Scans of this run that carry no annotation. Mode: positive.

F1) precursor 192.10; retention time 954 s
major (30-100%) | 192.1288

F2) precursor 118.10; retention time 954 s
minor (0-5%) | 61.9289
moderate (5-30%) | 57.9364 / 72.9379 / 76.9319
major (30-100%) | 58.0652 / 59.0715 / 59.9312

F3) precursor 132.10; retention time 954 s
moderate (5-30%) | 55.9346 / 90.9005
major (30-100%) | 62.9296 / 103.9556

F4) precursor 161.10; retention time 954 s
minor (0-5%) | 77.0397
moderate (5-30%) | 115.0513 / 146.0798
major (30-100%) | 133.0594 / 161.1029

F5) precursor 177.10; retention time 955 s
moderate (5-30%) | 121.0277 / 121.0374
major (30-100%) | 135.9222 / 149.0232

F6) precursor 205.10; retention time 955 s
moderate (5-30%) | 159.0804
major (30-100%) | 123.0840 / 145.1086

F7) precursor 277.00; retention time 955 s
major (30-100%) | 119.0824 / 175.1221

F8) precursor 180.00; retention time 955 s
major (30-100%) | 180.1015

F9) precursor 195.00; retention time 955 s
minor (0-5%) | 65.0342
moderate (5-30%) | 65.0446 / 89.0587 / 93.0333 / 123.0834 / 163.0720 / 163.0775
major (30-100%) | 77.0430 / 95.0510 / 121.0312 / 149.0577 / 167.0694

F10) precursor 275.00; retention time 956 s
moderate (5-30%) | 55.0582
major (30-100%) | 88.0731 / 159.1133

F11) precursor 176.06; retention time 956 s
major (30-100%) | 161.0955

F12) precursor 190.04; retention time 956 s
major (30-100%) | 131.8955

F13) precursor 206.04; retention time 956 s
major (30-100%) | 73.0280

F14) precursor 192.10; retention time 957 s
major (30-100%) | 150.9107

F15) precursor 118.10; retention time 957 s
moderate (5-30%) | 59.0740 / 59.9310 / 61.9298 / 71.9323 / 72.9376 / 76.9331
major (30-100%) | 58.0660

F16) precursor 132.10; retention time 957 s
moderate (5-30%) | 55.9344 / 61.9264 / 90.8997 / 102.9578 / 103.9549
major (30-100%) | 62.9290

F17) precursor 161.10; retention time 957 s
major (30-100%) | 133.0646 / 146.0804 / 161.0967

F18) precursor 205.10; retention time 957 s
moderate (5-30%) | 55.0569 / 129.0722
major (30-100%) | 91.0577 / 123.0797

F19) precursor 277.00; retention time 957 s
moderate (5-30%) | 217.1962
major (30-100%) | 79.0530 / 93.0710 / 121.0984 / 235.8474

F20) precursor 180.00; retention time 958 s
major (30-100%) | 108.0860

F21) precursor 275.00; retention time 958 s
major (30-100%) | 133.1035 / 141.0436

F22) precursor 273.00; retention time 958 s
major (30-100%) | 135.1158

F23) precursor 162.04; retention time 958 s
minor (0-5%) | 58.9408 / 117.0613
moderate (5-30%) | 57.9317 / 70.0636 / 132.0860 / 134.0784 / 147.0953
major (30-100%) | 73.0310 / 98.9657 / 116.0703 / 146.0940

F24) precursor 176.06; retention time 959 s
major (30-100%) | 93.8978

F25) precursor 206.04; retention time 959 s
major (30-100%) | 73.0316

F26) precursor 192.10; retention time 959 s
major (30-100%) | 119.9540 / 120.0854

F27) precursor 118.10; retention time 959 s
minor (0-5%) | 98.9604
moderate (5-30%) | 59.0726 / 59.9278 / 61.9260 / 71.9310 / 72.9372 / 76.9324
major (30-100%) | 58.0645

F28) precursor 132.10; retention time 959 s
minor (0-5%) | 90.9419
moderate (5-30%) | 61.9271 / 102.9549
major (30-100%) | 62.9283 / 103.9550

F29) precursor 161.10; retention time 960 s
moderate (5-30%) | 56.9636 / 115.0533
major (30-100%) | 57.9351 / 105.0660 / 133.0597 / 145.0745 / 146.0829

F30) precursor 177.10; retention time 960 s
moderate (5-30%) | 65.0421 / 91.0559 / 94.9102 / 100.9531 / 117.9350 / 121.1015 / 149.0405
major (30-100%) | 94.8988 / 135.9254 / 149.0236

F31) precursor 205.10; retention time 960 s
moderate (5-30%) | 55.0532
major (30-100%) | 91.0523 / 119.9741 / 123.0787 / 123.0941

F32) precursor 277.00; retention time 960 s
moderate (5-30%) | 217.1913 / 235.1686
major (30-100%) | 117.0690 / 133.0979 / 235.8498

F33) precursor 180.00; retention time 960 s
major (30-100%) | 121.0658

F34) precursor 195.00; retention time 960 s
moderate (5-30%) | 65.0360 / 77.0518 / 93.0274 / 123.0816 / 163.0694 / 163.0787
major (30-100%) | 77.0368 / 95.0478 / 121.0258 / 149.0578 / 167.0696

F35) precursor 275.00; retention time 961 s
major (30-100%) | 89.0555 / 95.0884 / 97.1031 / 127.8859 / 215.8941 / 256.8877 / 257.1615 / 257.1826

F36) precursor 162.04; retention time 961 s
minor (0-5%) | 70.0636
moderate (5-30%) | 57.9324 / 58.9416 / 98.9596 / 116.0713 / 118.0646 / 145.0898 / 146.0957
major (30-100%) | 73.0275

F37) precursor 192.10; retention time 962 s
major (30-100%) | 59.9296 / 100.9609

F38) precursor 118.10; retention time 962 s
minor (0-5%) | 55.9333 / 56.0490 / 58.9408 / 89.9378
moderate (5-30%) | 59.9297 / 61.9279 / 71.9297 / 72.9370 / 76.9329
major (30-100%) | 58.0642 / 59.0717

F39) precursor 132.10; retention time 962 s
minor (0-5%) | 86.0989
moderate (5-30%) | 61.9272 / 63.9272 / 72.9370 / 89.9385 / 90.9029 / 102.9528
major (30-100%) | 62.9290 / 103.9524

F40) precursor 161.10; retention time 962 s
moderate (5-30%) | 133.0695
major (30-100%) | 56.9668

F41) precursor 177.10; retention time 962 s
moderate (5-30%) | 57.9346 / 65.0387 / 79.0555 / 91.0534 / 105.0711 / 115.0518 / 121.0240
major (30-100%) | 94.9013 / 135.9245 / 149.0221

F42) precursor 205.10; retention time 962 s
moderate (5-30%) | 67.0507 / 133.0613 / 149.0169
major (30-100%) | 123.0810 / 149.0312

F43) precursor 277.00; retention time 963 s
major (30-100%) | 85.1077 / 123.0440 / 179.1062 / 231.2090

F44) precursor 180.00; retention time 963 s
major (30-100%) | 108.0810

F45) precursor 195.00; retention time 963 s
minor (0-5%) | 81.0771
moderate (5-30%) | 51.0252 / 55.0548 / 65.0407 / 93.0347 / 121.0612 / 123.0813 / 149.0837 / 163.0734
major (30-100%) | 77.0374 / 95.0467 / 121.0278 / 149.0559 / 167.0702

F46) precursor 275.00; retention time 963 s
moderate (5-30%) | 217.0998 / 231.0824
major (30-100%) | 71.0876 / 73.0281 / 89.0588 / 107.0722 / 109.1062 / 121.1055 / 147.0800 / 161.0957 / 257.1843

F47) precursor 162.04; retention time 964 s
minor (0-5%) | 57.9346 / 89.0412 / 131.0726 / 144.0689 / 147.1074
moderate (5-30%) | 70.0667 / 73.9580 / 98.9571 / 116.0700 / 116.0832
major (30-100%) | 73.0273 / 143.9622

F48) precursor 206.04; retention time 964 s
major (30-100%) | 206.0999

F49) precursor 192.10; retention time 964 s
major (30-100%) | 73.0335

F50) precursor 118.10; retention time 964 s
minor (0-5%) | 55.9365
moderate (5-30%) | 59.9306 / 61.9258 / 72.9376 / 99.9558
major (30-100%) | 58.0642 / 59.0735 / 76.9314

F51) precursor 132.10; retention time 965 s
minor (0-5%) | 71.9293 / 90.9366
moderate (5-30%) | 61.9271 / 90.9032
major (30-100%) | 62.9284 / 103.9562

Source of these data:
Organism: Mus musculus
MS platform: ABI Sciex 5600 TripleTOF
Preparation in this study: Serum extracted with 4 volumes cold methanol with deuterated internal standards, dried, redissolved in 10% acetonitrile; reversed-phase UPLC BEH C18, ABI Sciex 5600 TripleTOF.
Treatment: none (chow diet)
Genotype: Ahr heterozygous (Ahr+/-)
Material: serum
Run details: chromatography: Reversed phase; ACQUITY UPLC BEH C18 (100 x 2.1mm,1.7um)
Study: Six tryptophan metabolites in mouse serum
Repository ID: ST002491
